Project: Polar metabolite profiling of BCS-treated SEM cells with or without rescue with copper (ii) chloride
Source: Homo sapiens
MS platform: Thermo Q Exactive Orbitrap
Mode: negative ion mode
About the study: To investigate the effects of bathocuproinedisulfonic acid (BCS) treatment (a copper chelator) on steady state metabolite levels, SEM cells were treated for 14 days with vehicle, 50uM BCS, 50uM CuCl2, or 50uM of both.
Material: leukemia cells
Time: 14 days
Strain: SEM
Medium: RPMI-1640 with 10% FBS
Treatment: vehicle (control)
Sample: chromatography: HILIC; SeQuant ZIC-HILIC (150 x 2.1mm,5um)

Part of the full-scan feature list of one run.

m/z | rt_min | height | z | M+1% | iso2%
389.065 | 8.39 | 1.9e5 | - | - | -
159.066 | 8.39 | 1.5e5 | - | - | -
241.145 | 8.39 | 1.3e5 | - | - | -
378.037 | 8.39 | 1.2e5 | - | - | -
790.942 | 8.39 | 1.2e5 | - | - | -
372.972 | 8.39 | 1.1e5 | - | - | -
260.049 | 8.39 | 1.1e5 | - | - | -
532.996 | 8.42 | 2.7e5 | - | - | -
245.078 | 8.42 | 1.6e5 | - | - | -
419.035 | 8.42 | 1.3e5 | - | - | -
351.038 | 8.44 | 5.4e5 | - | - | -
353.009 | 8.44 | 1.8e5 | - | - | -
350.041 | 8.44 | 1.4e5 | - | - | -
344.978 | 8.44 | 1.7e5 | - | - | -
371.988 | 8.44 | 1.1e5 | - | - | -
180.990 | 8.44 | 9.7e4 | - | - | -
593.960 | 8.47 | 4.4e5 | 1 | 36 | 17
201.041 | 8.47 | 3.3e5 | - | - | -
157.014 | 8.47 | 3.1e5 | - | - | -
141.980 | 8.47 | 2.9e5 | - | - | -
179.020 | 8.47 | 2.7e5 | - | - | -
343.052 | 8.47 | 2.5e5 | - | - | -
255.015 | 8.47 | 2.0e5 | - | - | -
409.079 | 8.47 | 2.0e5 | - | - | -
137.024 | 8.47 | 1.7e5 | - | - | -
259.977 | 8.47 | 1.7e5 | - | - | -
316.981 | 8.47 | 1.6e5 | - | - | -
113.061 | 8.47 | 1.4e5 | - | - | -
213.186 | 8.47 | 1.3e5 | - | - | -
317.088 | 8.47 | 1.3e5 | - | - | -
155.035 | 8.47 | 1.2e5 | - | - | -
229.083 | 8.47 | 1.2e5 | - | - | -
213.041 | 8.47 | 1.2e5 | - | - | -
153.019 | 8.47 | 1.0e5 | - | - | -
177.092 | 8.47 | 1.0e5 | - | - | -
393.086 | 8.47 | 1.0e5 | - | - | -
110.025 | 8.47 | 1.0e5 | - | - | -
664.120 | 8.49 | 1.8e5 | 1 | 31 | -
124.023 | 8.49 | 3.8e5 | - | - | -
157.087 | 8.49 | 3.0e5 | - | - | -
258.985 | 8.49 | 2.5e5 | - | - | -
172.958 | 8.49 | 2.3e5 | - | - | -
169.016 | 8.49 | 2.2e5 | - | - | -
341.052 | 8.49 | 1.9e5 | - | - | -
123.009 | 8.49 | 1.9e5 | - | - | -
171.030 | 8.49 | 1.7e5 | - | - | -
170.009 | 8.49 | 1.7e5 | - | - | -
290.088 | 8.49 | 1.5e5 | - | - | -
215.033 | 8.49 | 1.5e5 | - | - | -
253.057 | 8.49 | 1.3e5 | - | - | -
173.046 | 8.49 | 1.2e5 | - | - | -
377.073 | 8.49 | 1.1e5 | - | - | -
423.077 | 8.49 | 1.1e5 | - | - | -
217.083 | 8.52 | 2.8e5 | - | - | -
351.074 | 8.52 | 2.2e5 | - | - | -
185.155 | 8.52 | 2.0e5 | - | - | -
100.986 | 8.52 | 1.6e5 | - | - | -
201.113 | 8.52 | 1.6e5 | - | - | -
201.982 | 8.52 | 1.5e5 | - | - | -
198.954 | 8.52 | 1.3e5 | - | - | -
135.045 | 8.52 | 1.1e5 | - | - | -
90.971 | 8.52 | 1.1e5 | - | - | -
199.134 | 8.52 | 1.0e5 | - | - | -
130.087 | 8.52 | 1.0e5 | - | - | -
149.010 | 8.52 | 9.6e4 | - | - | -
166.054 | 8.54 | 9.5e5 | - | - | -
185.082 | 8.54 | 2.2e5 | - | - | -
113.024 | 8.54 | 1.7e5 | - | - | -
163.062 | 8.54 | 1.7e5 | - | - | -
143.035 | 8.54 | 1.6e5 | - | - | -
205.160 | 8.54 | 1.4e5 | - | - | -
136.040 | 8.54 | 1.4e5 | - | - | -
185.118 | 8.54 | 1.3e5 | - | - | -
379.089 | 8.54 | 1.3e5 | - | - | -
341.036 | 8.54 | 1.3e5 | - | - | -
146.025 | 8.54 | 1.2e5 | - | - | -
395.083 | 8.54 | 1.1e5 | - | - | -
133.087 | 8.54 | 1.0e5 | - | - | -
346.992 | 8.56 | 3.9e5 | - | - | -
80.965 | 8.57 | 8.1e5 | - | - | -
381.085 | 8.57 | 6.6e5 | - | - | -
353.054 | 8.57 | 6.4e5 | - | - | -
76.970 | 8.57 | 5.5e5 | - | - | -
338.062 | 8.57 | 3.4e5 | - | - | -
93.035 | 8.57 | 3.2e5 | - | - | -
380.089 | 8.57 | 2.0e5 | - | - | -
163.113 | 8.57 | 2.0e5 | - | - | -
352.057 | 8.57 | 1.8e5 | - | - | -
410.100 | 8.57 | 1.7e5 | - | - | -
187.098 | 8.57 | 1.6e5 | - | - | -
222.999 | 8.57 | 1.6e5 | - | - | -
345.995 | 8.57 | 1.4e5 | - | - | -
411.095 | 8.59 | 6.4e5 | 1 | 15 | -
328.015 | 8.59 | 1.5e5 | - | - | -
308.067 | 8.59 | 1.1e6 | - | - | -
329.073 | 8.59 | 4.0e5 | - | - | -
345.067 | 8.59 | 3.9e5 | - | - | -
185.112 | 8.59 | 2.9e5 | - | - | -
73.029 | 8.59 | 2.7e5 | - | - | -
238.065 | 8.59 | 2.2e5 | - | - | -
